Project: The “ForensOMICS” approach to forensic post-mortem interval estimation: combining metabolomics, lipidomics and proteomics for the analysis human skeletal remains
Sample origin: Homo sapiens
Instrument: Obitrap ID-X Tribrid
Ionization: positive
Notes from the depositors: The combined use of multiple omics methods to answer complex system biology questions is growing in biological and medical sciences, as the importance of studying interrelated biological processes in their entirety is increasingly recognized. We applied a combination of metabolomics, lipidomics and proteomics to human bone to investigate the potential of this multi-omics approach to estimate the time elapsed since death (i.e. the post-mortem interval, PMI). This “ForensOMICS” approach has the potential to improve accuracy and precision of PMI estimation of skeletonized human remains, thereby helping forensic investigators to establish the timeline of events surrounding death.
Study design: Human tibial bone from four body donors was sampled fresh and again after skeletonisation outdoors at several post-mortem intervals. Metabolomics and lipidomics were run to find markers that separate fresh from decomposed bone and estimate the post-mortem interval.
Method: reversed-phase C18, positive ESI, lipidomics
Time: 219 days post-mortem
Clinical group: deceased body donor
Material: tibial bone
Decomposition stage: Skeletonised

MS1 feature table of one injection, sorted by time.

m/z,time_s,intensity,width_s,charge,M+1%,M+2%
661.4871,396,1.7e5,17,-,-,-
622.7734,396,1.7e5,3,-,-,-
693.6132,397,2.4e5,7,-,-,-
441.3294,397,2.1e5,11,-,-,-
694.6168,397,1.9e5,9,-,-,-
881.1153,397,1.8e5,9,-,-,-
504.3672,398,1.7e5,10,-,-,-
485.3554,399,2.0e5,26,-,-,-
519.7108,400,4.1e5,5,-,-,-
558.4721,400,3.2e5,5,-,-,-
448.3376,400,3.1e5,12,-,-,-
538.4461,400,3.0e5,5,-,-,-
627.1012,400,2.5e5,5,-,-,-
710.5920,400,2.0e5,7,1,54,-
931.6332,400,1.7e5,8,-,-,-
385.3470,401,3.7e5,6,-,-,-
524.4159,401,3.5e5,12,-,-,-
664.5277,401,3.2e5,3,-,-,-
661.5268,401,3.1e5,3,-,-,-
564.5344,401,3.0e5,19,-,-,-
594.5086,401,2.3e5,5,-,-,-
856.5891,401,2.2e5,10,-,-,-
696.0108,401,2.2e5,17,-,-,-
575.4127,401,2.0e5,13,-,-,-
686.5395,401,1.8e5,7,-,-,-
386.3504,401,1.8e5,4,-,-,-
543.3989,401,1.7e5,8,-,-,-
793.5649,401,1.7e5,4,-,-,-
519.0421,402,4.8e5,14,-,-,-
651.4551,402,3.6e5,2,-,-,-
583.4099,402,3.4e5,6,3,63,-
523.4142,402,2.1e5,5,-,-,-
602.9434,402,1.8e5,18,-,-,-
622.7733,402,2.3e5,3,-,-,-
678.4953,402,1.9e5,5,-,-,-
681.5774,402,1.8e5,7,-,-,-
460.3913,402,1.7e5,5,-,-,-
448.8391,402,1.7e5,11,-,-,-
532.4695,405,6.2e5,6,1,43,-
528.4053,405,5.7e5,4,-,-,-
